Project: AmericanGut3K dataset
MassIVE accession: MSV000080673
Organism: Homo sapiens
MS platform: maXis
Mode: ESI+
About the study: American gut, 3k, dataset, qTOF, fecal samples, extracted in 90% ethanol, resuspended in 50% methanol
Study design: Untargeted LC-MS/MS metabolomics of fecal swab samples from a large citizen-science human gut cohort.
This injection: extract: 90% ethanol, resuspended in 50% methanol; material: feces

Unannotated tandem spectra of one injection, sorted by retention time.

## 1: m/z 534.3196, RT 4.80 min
over 20% | 362.3060 / 363.3111 / 534.3223
5 to 20% | 103.0360 / 104.0764 / 115.0520 / 136.0793 / 142.0841 / 159.1170 / 163.1896 / 171.1018 / 205.1194 / 229.0874 / 233.1871 / 268.9780 / 366.2529 / 417.2231 / 479.3315 / 501.3197 / 511.6727 / 518.8123 / 531.3553

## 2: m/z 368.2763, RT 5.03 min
over 20% | 118.0506 / 368.2803
5 to 20% | 268.2275
up to 5% | 107.0896 / 150.0863 / 157.0475 / 160.0590 / 163.0032 / 169.1674 / 195.1358 / 222.2221 / 247.2149 / 249.1716 / 307.2534 / 310.2355 / 312.2571 / 345.1091 / 350.2920 / 351.2169 / 353.2487 / 366.2418 / 366.2896

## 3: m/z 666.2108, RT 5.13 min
over 20% | 339.2934 / 648.1992 / 650.1991 / 666.2111
5 to 20% | 166.0876 / 210.1154 / 217.1066 / 256.1858 / 272.2607 / 335.1672 / 340.2973 / 350.1778 / 365.1910 / 411.1227 / 437.2027 / 481.1052 / 486.1139 / 514.1222 / 546.1384 / 589.1837 / 622.2126 / 663.3166

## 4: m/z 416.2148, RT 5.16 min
over 20% | 119.0854
5 to 20% | 107.0843 / 120.0881 / 135.0792
up to 5% | 118.0476 / 133.0657 / 281.1349 / 396.3078 / 416.2195

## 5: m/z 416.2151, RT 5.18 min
over 20% | 119.0854
5 to 20% | 120.0883 / 135.0814
up to 5% | 85.0310 / 107.0834 / 136.0802 / 147.0632 / 396.3149 / 397.3124 / 414.2679

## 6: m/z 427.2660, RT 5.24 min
over 20% | 285.2429
5 to 20% | 254.2486 / 262.2502 / 286.2470 / 408.2476 / 425.2899
up to 5% | 97.1030 / 133.0876 / 154.0713 / 191.1815 / 255.2473 / 285.1983 / 286.1958 / 292.0424 / 311.1399 / 349.2632 / 365.2031 / 383.2112 / 410.3399 / 425.2163 / 425.2553 / 427.2652

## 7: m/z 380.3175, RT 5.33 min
over 20% | 380.3163
5 to 20% | 86.0618 / 104.0718 / 237.1938 / 299.2377 / 322.2760 / 335.2574 / 358.0387 / 378.3201
up to 5% | 89.0561 / 97.1029 / 102.0546 / 167.0139 / 171.0571 / 174.1149 / 192.1451 / 204.1461 / 237.0894 / 262.2598 / 289.2256 / 301.2192 / 336.1796

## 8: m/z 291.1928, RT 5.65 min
over 20% | 233.1550 / 249.1845 / 291.1950
5 to 20% | 161.0971 / 191.1060 / 203.1056 / 217.1214 / 250.1824
up to 5% | 126.9710 / 133.0984 / 148.0733 / 158.1055 / 160.0892 / 173.0939 / 175.0544 / 205.1296 / 215.1449 / 217.1000 / 226.1100 / 249.2314 / 250.0981 / 251.1880

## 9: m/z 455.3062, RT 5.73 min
over 20% | 137.0456 / 313.2743 / 314.2734 / 455.3045
5 to 20% | 436.2768
up to 5% | 109.1003 / 145.1013 / 157.0824 / 239.2386 / 249.1897 / 257.2458 / 258.2518 / 282.2792 / 313.1762 / 315.2787 / 335.3028 / 383.2891 / 413.7867 / 437.3435 / 453.2753 / 453.3384 / 453.3780

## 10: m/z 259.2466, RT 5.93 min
over 20% | 230.2478 / 240.2340
5 to 20% | 212.2376 / 231.2508 / 241.2340 / 259.2473
up to 5% | 85.1006 / 201.1035 / 232.2480 / 242.2396

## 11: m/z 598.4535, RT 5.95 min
over 20% | 87.0452 / 157.1225 / 215.1631 / 525.3038 / 551.9026 / 596.4187 / 598.4461
5 to 20% | 99.0772 / 99.9050 / 133.0874 / 158.1261 / 203.1248 / 221.1344 / 285.2239 / 301.2246 / 309.2377 / 421.2553 / 551.4014 / 561.3743 / 581.4188 / 595.3679 / 595.5233

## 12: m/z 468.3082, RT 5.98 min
over 20% | 147.1181 / 155.0103 / 187.1439 / 189.1267 / 296.3007 / 327.2910 / 328.2904 / 450.2986 / 468.3012
5 to 20% | 81.0717 / 98.9837 / 128.1051 / 171.1173 / 172.0971 / 188.1463 / 190.1319 / 217.1622 / 407.2538 / 409.2457 / 451.3081 / 465.4063 / 466.4189

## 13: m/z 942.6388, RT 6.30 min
over 20% | 89.0587 / 133.0862 / 247.2058 / 291.2331 / 942.6387
5 to 20% | 87.0432 / 131.0708 / 147.0802 / 165.0893 / 175.0958 / 177.1130 / 273.2220 / 292.2357
up to 5% | 85.1000 / 90.0648 / 121.0629 / 127.1489 / 248.2089 / 335.2574 / 861.4957 / 925.6183 / 939.5188

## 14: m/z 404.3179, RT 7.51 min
over 20% | 120.0788 / 166.0864
5 to 20% | 97.1010 / 121.0870 / 167.0932 / 178.1309 / 239.2320 / 358.3188 / 404.3159
up to 5% | 81.0679 / 85.1002 / 109.0972 / 122.0570 / 134.0918 / 149.0239 / 149.1362 / 152.1006 / 164.1163 / 174.0541 / 195.1202 / 283.2675 / 402.3010

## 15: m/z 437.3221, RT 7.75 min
over 20% | 98.9839 / 437.3266
5 to 20% | 95.0876 / 116.9938 / 280.2357 / 419.3713
up to 5% | 123.1153 / 135.1150 / 163.0727 / 165.0973 / 189.1695 / 219.9424 / 261.2656 / 267.1676 / 275.2329 / 279.2172 / 286.3081 / 287.1944 / 297.2599 / 321.1483 / 421.3434 / 435.3310

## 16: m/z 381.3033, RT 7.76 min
over 20% | 83.0865 / 93.0683 / 109.0999 / 111.1167 / 123.1162 / 161.1335 / 169.1032 / 207.2068 / 255.1749 / 259.2399 / 279.1196 / 283.2201 / 287.2676 / 305.2807 / 323.2874 / 336.2695 / 337.2973 / 338.3196 / 338.3479 / 352.2880 / 363.3309 / 379.2949

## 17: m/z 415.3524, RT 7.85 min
over 20% | 151.0755 / 191.1038 / 273.2182
5 to 20% | 109.0991 / 121.1026 / 123.0776 / 130.0883 / 161.1360 / 164.9863 / 173.0948 / 177.1020 / 192.1085 / 205.1195 / 233.0083 / 255.2104 / 413.3396 / 415.3497
up to 5% | 83.0846 / 116.0719 / 150.0841 / 175.1346 / 384.1424

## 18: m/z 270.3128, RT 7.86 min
over 20% | 270.3151
up to 5% | 99.1178 / 111.1171 / 124.0847 / 170.9472 / 200.0731 / 205.1974 / 224.1715 / 225.2187 / 226.2547 / 237.2207

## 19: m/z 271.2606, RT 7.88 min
over 20% | 103.0751 / 110.1018 / 229.0960 / 271.2638
5 to 20% | 149.1314 / 151.1499 / 188.0684

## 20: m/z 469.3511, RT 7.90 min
over 20% | 466.5353 / 467.5359 / 469.3462
5 to 20% | 89.0595 / 97.0999 / 109.0995 / 162.0912 / 171.0156 / 190.0860 / 289.2890 / 327.2223 / 439.4013 / 466.3697 / 466.3979 / 467.3318 / 467.3739 / 467.4270
up to 5% | 86.0962 / 106.0722 / 111.1211 / 243.1600 / 245.2258

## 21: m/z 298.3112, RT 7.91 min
over 20% | 256.2614 / 298.3123
up to 5% | 79.0518 / 81.0713 / 83.0833 / 94.0483 / 95.0899 / 107.0842 / 128.1048 / 137.1337 / 163.1081 / 167.9925 / 172.1679 / 257.2715 / 258.2722 / 280.2317 / 296.3000

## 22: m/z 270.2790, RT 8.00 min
over 20% | 270.2802
5 to 20% | 83.0880
up to 5% | 85.1000 / 166.1557 / 184.0663 / 186.0071 / 227.1766

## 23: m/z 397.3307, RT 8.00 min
over 20% | 397.3309
5 to 20% | 87.0491 / 120.0372 / 124.9699 / 132.1068 / 135.1140 / 145.0981 / 199.1530 / 218.1751 / 227.1403 / 238.2296 / 253.1918 / 269.1866 / 275.2367 / 338.3424 / 377.3218 / 379.3401 / 381.3125 / 389.0956 / 395.3285 / 395.3685
up to 5% | 97.1000

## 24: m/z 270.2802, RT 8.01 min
over 20% | 270.2805
5 to 20% | 85.1011 / 95.0836
up to 5% | 159.1099 / 189.0862 / 251.2056 / 252.2732 / 255.0929

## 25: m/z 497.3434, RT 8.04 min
over 20% | 494.5669 / 495.5700 / 497.3475
5 to 20% | 317.3300 / 495.3609
up to 5% | 121.1005 / 152.0780 / 155.0052 / 173.0206 / 185.1047 / 215.1871 / 311.2947 / 358.2747 / 361.3421 / 365.3218 / 377.1891 / 461.4751 / 477.4081 / 479.3235 / 479.3634 / 481.2748 / 494.4312

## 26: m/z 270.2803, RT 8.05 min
over 20% | 270.2788
5 to 20% | 84.0783
up to 5% | 97.1002 / 110.1051 / 113.1366 / 119.0841 / 120.9364 / 121.0953 / 123.0757 / 236.2981

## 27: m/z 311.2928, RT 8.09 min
over 20% | 311.2948
5 to 20% | 95.0874 / 97.1023 / 309.3181
up to 5% | 83.0830 / 88.0780 / 93.0688 / 99.1150 / 113.1340 / 125.1302 / 126.1204 / 127.0964 / 149.0961 / 185.1556 / 186.0500 / 239.2318 / 266.1869 / 270.2821 / 294.1865 / 296.3350 / 309.2327

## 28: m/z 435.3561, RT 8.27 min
over 20% | 98.9837 / 311.2947
5 to 20% | 116.9935 / 312.2936 / 433.3012 / 433.3835
up to 5% | 89.0602 / 98.9637 / 138.0833 / 177.0602 / 183.1728 / 194.9989 / 195.1233 / 197.0110 / 229.0042 / 268.1806 / 285.0907 / 313.2957 / 407.3733

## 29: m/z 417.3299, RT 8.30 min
over 20% | 400.3332 / 401.3414 / 415.3586
5 to 20% | 123.0460 / 152.0841 / 311.2920 / 385.3087 / 399.3776
up to 5% | 107.0845 / 133.0969 / 161.1358 / 185.1249 / 187.1507 / 255.1786 / 272.1890 / 281.2291 / 312.2978 / 397.3515 / 402.3318 / 415.0413 / 415.2335 / 415.3057

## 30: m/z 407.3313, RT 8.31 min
over 20% | 98.9831 / 405.3164
5 to 20% | 95.0864 / 97.1010 / 107.0916 / 109.1001 / 128.1049 / 154.0941 / 161.0945 / 189.1682 / 199.1184 / 201.1587 / 203.1775 / 206.1097 / 211.1190 / 215.1809 / 275.1674 / 344.2644 / 345.3261 / 373.3272 / 405.2161 / 405.3688
